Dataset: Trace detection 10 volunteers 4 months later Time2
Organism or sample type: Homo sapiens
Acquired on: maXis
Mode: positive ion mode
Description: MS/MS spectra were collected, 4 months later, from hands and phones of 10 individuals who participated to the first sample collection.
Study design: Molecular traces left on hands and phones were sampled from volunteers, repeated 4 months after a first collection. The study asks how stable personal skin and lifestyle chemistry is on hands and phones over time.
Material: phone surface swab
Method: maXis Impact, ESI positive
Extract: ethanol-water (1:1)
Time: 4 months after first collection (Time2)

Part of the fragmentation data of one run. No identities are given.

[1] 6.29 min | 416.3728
(150.128,184)
(169.101,113)
(172.082,213)
(204.032,193)
(223.106,129)
(229.142,151)
(245.029,113)
(251.040,161)
(255.214,132)
(265.145,116)
(271.240,129)
(279.203,190)
(282.279,268)
(287.903,126)
(290.173,177)
(297.276,999)
(298.284,429)
(299.278,193)
(304.166,132)
(307.714,216)
(309.140,164)
(318.177,116)
(323.180,122)
(331.208,139)
(337.237,129)
(353.161,203)
(363.180,142)
(369.156,145)
(370.146,164)
(385.218,113)
(387.169,142)
(394.175,203)
(397.291,193)
(407.253,142)
(410.187,135)
(416.376,654)

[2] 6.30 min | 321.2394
(97.104,164)
(151.025,157)
(153.047,147)
(171.053,184)
(171.131,58)
(209.045,177)
(247.058,225)
(263.230,112)
(279.153,140)
(281.169,147)
(281.252,126)
(287.086,133)
(295.024,37)
(301.213,112)
(303.226,109)
(304.257,191)
(321.242,999)

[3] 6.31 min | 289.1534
(89.060,194)
(90.978,184)
(123.117,222)
(149.099,184)
(155.142,133)
(161.062,228)
(177.039,153)
(191.162,20)
(194.089,106)
(199.124,249)
(217.197,153)
(252.098,147)
(269.264,106)
(272.165,215)
(287.332,72)
(289.152,999)

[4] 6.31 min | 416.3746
(123.117,238)
(125.099,151)
(129.054,170)
(136.928,164)
(139.107,141)
(150.133,141)
(159.083,122)
(174.088,193)
(177.044,141)
(199.899,119)
(267.204,122)
(280.125,154)
(282.273,183)
(293.065,84)
(295.004,90)
(296.013,96)
(297.279,999)
(298.282,822)
(299.286,122)
(300.150,132)
(304.177,228)
(309.094,202)
(347.243,129)
(359.178,141)
(359.318,125)
(367.112,145)
(369.166,141)
(372.228,196)
(374.905,129)
(385.147,87)
(390.198,167)
(409.244,154)
(413.369,84)
(414.199,109)
(414.286,206)
(416.377,996)

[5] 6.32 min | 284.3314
(111.118,48)
(133.075,20)
(162.873,47)
(171.016,42)
(177.161,28)
(198.159,57)
(204.894,45)
(213.079,43)
(216.919,37)
(221.190,44)
(222.117,52)
(225.126,28)
(229.203,13)
(237.214,56)
(238.226,45)
(251.094,18)
(265.097,42)
(265.217,30)
(265.243,52)
(268.256,47)
(268.288,55)
(284.333,999)

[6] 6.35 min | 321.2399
(109.102,189)
(111.113,164)
(176.058,348)
(179.172,278)
(184.885,194)
(217.089,273)
(241.073,239)
(257.160,303)
(273.184,273)
(279.153,323)
(280.935,174)
(287.717,159)
(288.278,214)
(300.930,412)
(303.140,169)
(303.233,189)
(303.272,224)
(319.221,234)
(321.240,999)

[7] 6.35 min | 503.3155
(115.071,234)
(163.074,348)
(163.148,249)
(165.118,348)
(171.094,288)
(175.156,283)
(179.142,268)
(188.923,353)
(191.211,234)
(193.079,244)
(220.129,283)
(247.928,268)
(270.241,253)
(277.139,268)
(291.932,263)
(331.900,328)
(338.206,288)
(343.242,283)
(344.209,288)
(367.867,333)
(371.192,268)
(398.231,263)
(401.271,259)
(415.183,263)
(420.239,388)
(433.187,363)
(443.158,259)
(466.358,298)
(467.261,278)
(467.296,249)
(468.303,303)
(483.340,249)
(496.853,253)
(501.233,303)
(501.307,313)
(503.318,999)

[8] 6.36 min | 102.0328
(79.016,999)
(86.934,221)
(88.021,332)
(91.024,167)
(97.028,346)

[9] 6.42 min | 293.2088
(137.130,272)
(147.079,220)
(151.118,316)
(193.109,287)
(195.111,330)
(226.961,250)
(237.119,404)
(242.181,338)
(248.273,81)
(275.108,382)
(275.191,404)
(277.213,433)
(293.206,999)

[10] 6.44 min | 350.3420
(95.084,63)
(97.060,38)
(97.106,59)
(105.064,37)
(109.102,68)
(128.954,39)
(133.103,27)
(142.124,64)
(149.133,57)
(179.201,68)
(203.177,37)
(205.016,38)
(221.194,54)
(221.202,62)
(225.213,46)
(228.014,49)
(238.226,37)
(250.020,47)
(266.277,46)
(284.153,42)
(293.212,32)
(302.257,55)
(303.316,52)
(305.111,61)
(305.271,41)
(308.122,36)
(309.171,50)
(309.283,43)
(311.278,56)
(321.311,33)
(321.340,37)
(322.320,46)
(323.341,37)
(331.280,49)
(350.342,999)

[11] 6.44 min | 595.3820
(121.067,48)
(125.094,67)
(133.088,71)
(168.111,57)
(171.061,50)
(208.126,72)
(230.112,64)
(243.123,87)
(251.204,45)
(255.226,58)
(259.133,59)
(267.158,46)
(283.255,51)
(312.888,47)
(315.166,54)
(319.223,54)
(319.893,53)
(329.139,59)
(331.173,54)
(395.195,70)
(409.212,57)
(434.250,48)
(483.375,49)
(484.286,48)
(488.257,58)
(492.144,52)
(509.277,141)
(513.591,49)
(536.339,62)
(561.337,45)
(564.349,47)
(572.677,57)
(573.816,49)
(579.383,48)
(593.334,68)
(595.379,999)

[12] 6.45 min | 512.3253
(85.064,148)
(95.051,105)
(133.066,103)
(142.120,128)
(151.086,175)
(153.093,119)
(215.062,103)
(226.954,105)
(230.137,99)
(233.084,132)
(249.913,130)
(258.118,123)
(275.194,108)
(288.687,117)
(293.212,121)
(301.206,141)
(305.219,105)
(311.253,103)
(317.290,103)
(324.111,128)
(328.933,99)
(335.193,128)
(337.299,108)
(351.182,135)
(385.167,119)
(416.267,99)
(417.230,173)
(468.298,126)
(473.251,141)
(479.685,119)
(484.811,130)
(495.797,132)
(501.824,157)
(502.266,132)
(510.389,110)
(512.320,999)

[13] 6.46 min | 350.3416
(135.121,62)
(137.128,30)
(142.132,29)
(153.133,28)
(154.038,46)
(165.126,33)
(167.145,30)
(170.161,34)
(177.158,34)
(179.158,36)
(182.157,23)
(195.100,22)
(211.053,26)
(216.928,36)
(245.069,30)
(248.857,25)
(249.222,23)
(263.079,34)
(270.225,31)
(278.296,23)
(293.123,26)
(293.174,26)
(300.905,25)
(303.303,21)
(305.174,22)
(313.201,26)
(321.317,28)
(326.239,46)
(327.225,25)
(327.668,40)
(329.197,34)
(332.201,28)
(333.243,27)
(333.312,22)
(347.930,23)
(350.342,999)

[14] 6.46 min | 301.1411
(97.060,166)
(121.096,142)
(123.117,206)
(137.102,86)
(137.133,142)
(154.129,134)
(155.102,126)
(157.129,80)
(171.034,198)
(177.161,112)
(201.148,150)
(211.064,177)
(241.203,174)
(241.234,145)
(247.142,115)
(254.918,112)
(265.248,118)
(267.067,70)
(280.812,80)
(281.179,75)
(282.274,94)
(282.355,46)
(283.258,134)
(299.170,161)
(301.141,999)

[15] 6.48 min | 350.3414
(90.982,54)
(98.106,49)
(111.120,38)
(123.118,47)
(125.099,55)
(128.106,59)
(137.095,41)
(161.128,40)
(163.156,67)
(204.185,52)
(205.196,53)
(207.213,44)
(221.194,66)
(224.237,44)
(225.204,47)
(227.056,43)
(237.119,60)
(238.906,36)
(254.848,43)
(262.176,33)
(264.090,40)
(268.187,56)
(268.918,36)
(277.149,39)
(300.909,67)
(308.185,37)
(312.174,48)
(320.666,56)
(321.334,56)
(322.319,51)
(338.184,60)
(347.362,44)
(348.258,75)
(348.312,32)
(350.342,999)

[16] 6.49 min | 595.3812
(125.085,53)
(127.072,59)
(145.044,49)
(147.064,47)
(188.095,46)
(241.110,58)
(254.143,54)
(267.194,54)
(277.059,44)
(283.255,49)
(312.146,58)
(317.187,50)
(331.167,50)
(341.206,42)
(347.169,41)
(366.293,42)
(402.233,53)
(422.215,47)
(423.231,42)
(439.228,41)
(464.160,42)
(465.267,43)
(485.342,84)
(492.276,62)
(509.288,64)
(517.115,51)
(523.275,43)
(531.116,52)
(542.644,50)
(560.362,53)
(571.340,46)
(571.987,51)
(593.384,50)
(593.509,47)
(593.834,55)
(595.385,999)

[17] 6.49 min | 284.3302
(85.099,159)
(89.071,114)
(95.088,114)
(111.078,114)
(115.077,101)
(135.110,114)
(139.032,140)
(139.107,103)
(149.130,77)
(181.162,99)
(185.148,103)
(209.189,28)
(219.202,99)
(220.205,34)
(221.222,86)
(223.249,116)
(227.209,155)
(233.118,95)
(237.226,95)
(240.221,112)
(241.156,84)
(242.211,110)
(248.254,82)
(248.314,127)
(265.257,140)
(280.772,39)
(280.935,170)
(284.332,999)

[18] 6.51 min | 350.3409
(97.064,95)
(111.118,86)
(115.086,70)
(123.037,88)
(142.125,34)
(161.128,93)
(167.109,37)
(171.178,31)
(181.154,49)
(191.096,73)
(193.148,80)
(210.181,64)
(213.198,98)
(216.011,65)
(222.221,75)
(247.236,90)
(263.163,62)
(265.165,101)
(303.303,57)
(304.250,73)
(305.174,39)
(315.293,51)
(321.323,184)
(329.204,85)
(334.352,52)
(348.238,64)
(348.271,91)
(348.821,41)
(350.341,999)

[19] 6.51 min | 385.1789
(97.104,154)
(111.118,109)
(137.098,109)
(143.948,186)
(205.136,139)
(209.054,109)
(225.183,118)
(233.078,103)
(241.033,216)
(259.085,115)
(283.148,207)
(284.130,165)
(299.172,136)
(302.271,121)
(303.230,177)
(316.999,109)
(321.326,121)
(324.321,322)
(325.334,136)
(326.329,133)
(338.329,189)
(339.360,109)
(341.214,145)
(342.207,186)
(342.892,118)
(343.222,165)
(346.165,142)
(351.327,106)
(360.658,210)
(367.795,186)
(369.189,127)
(372.178,112)
(383.185,579)
(383.228,124)
(383.349,160)
(385.178,999)

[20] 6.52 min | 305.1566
(135.055,146)
(175.151,190)
(226.140,287)
(235.143,190)
(237.180,150)
(249.979,137)
(270.916,164)
(275.904,168)
(286.166,327)
(286.247,221)
(291.066,27)
(303.119,150)
(303.150,159)
(305.157,999)

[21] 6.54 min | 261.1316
(183.047,113)
(191.082,95)
(194.151,158)
(203.024,83)
(217.142,168)
(219.999,123)
(261.131,999)

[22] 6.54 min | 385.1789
(91.055,137)
(95.084,145)
(114.093,179)
(130.089,145)
(139.111,137)
(142.938,145)
(150.905,166)
(169.132,105)
(185.048,119)
(202.015,111)
(205.088,158)
(211.137,121)
(223.142,124)
(227.059,187)
(227.098,119)
(233.142,153)
(241.240,111)
(251.230,134)
(270.107,124)
(280.195,179)
(311.330,142)
(317.905,150)
(319.221,174)
(321.312,203)
(324.320,177)
(324.889,142)
(327.236,105)
(338.342,258)
(338.392,137)
(340.262,158)
(341.217,124)
(355.180,121)
(357.235,113)
(379.148,134)
(383.184,540)
(385.179,999)

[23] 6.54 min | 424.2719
(107.083,222)
(126.049,228)
(159.111,311)
(181.063,233)
(198.187,278)
(211.090,316)
(215.138,172)
(236.163,239)
(278.841,161)
(324.328,605)
(327.279,266)
(339.229,166)
(351.357,166)
(353.217,289)
(376.328,222)
(377.290,172)
(383.182,416)
(384.182,189)
(385.181,999)
(386.187,416)
(403.183,272)
(408.310,322)
(418.907,300)
(422.176,311)
(422.292,294)
(422.299,283)
(422.316,372)
(422.354,322)
(424.271,977)

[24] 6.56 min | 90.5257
(79.015,999)
(88.000,428)
(88.024,520)
(89.024,160)

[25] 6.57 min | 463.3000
(99.106,116)
(131.051,108)
(133.087,124)
(171.034,104)
(181.046,128)
(183.141,124)
(197.073,108)
(229.148,92)
(255.156,168)
(266.151,86)
(269.176,100)
(278.947,98)
(302.094,72)
(317.180,94)
(335.280,96)
(337.869,106)
(378.195,70)
(379.156,82)
(381.201,90)
(384.191,74)
(385.170,124)
(386.241,116)
(397.171,86)
(415.179,86)
(419.224,72)
(420.186,116)
(424.997,90)
(434.204,80)
(438.207,78)
(439.775,84)
(446.083,106)
(460.369,76)
(460.788,134)
(461.235,120)
(461.246,90)
(463.305,999)

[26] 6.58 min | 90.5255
(79.017,999)
(88.025,492)

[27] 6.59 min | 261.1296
(95.084,183)
(131.001,180)
(203.146,121)
(217.145,200)
(220.164,131)
(229.748,55)
(237.143,173)
(261.133,999)

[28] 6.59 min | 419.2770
(81.031,161)
(87.099,102)
(89.079,148)
(139.039,132)
(162.137,118)
(191.101,113)
(193.148,107)
(213.050,142)
(213.119,158)
(221.987,132)
(270.081,126)
(271.161,107)
(275.039,158)
(283.272,99)
(288.920,107)
(297.062,140)
(303.109,110)
(313.303,129)
(329.685,169)
(371.215,148)
(374.165,129)
(377.089,153)
(377.151,148)
(377.165,145)
(378.172,113)
(381.096,212)
(382.663,124)
(387.249,148)
(395.175,185)
(397.263,153)
(403.279,145)
(415.192,169)
(416.377,107)
(416.722,124)
(417.377,132)
(419.272,999)

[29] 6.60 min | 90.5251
(79.019,874)
(80.036,500)
(88.022,999)
(89.000,470)

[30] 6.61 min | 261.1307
(174.122,162)
(192.096,123)
(199.138,91)
(203.139,156)
(221.945,185)
(235.131,129)
(240.122,173)
(245.222,144)
(261.130,999)
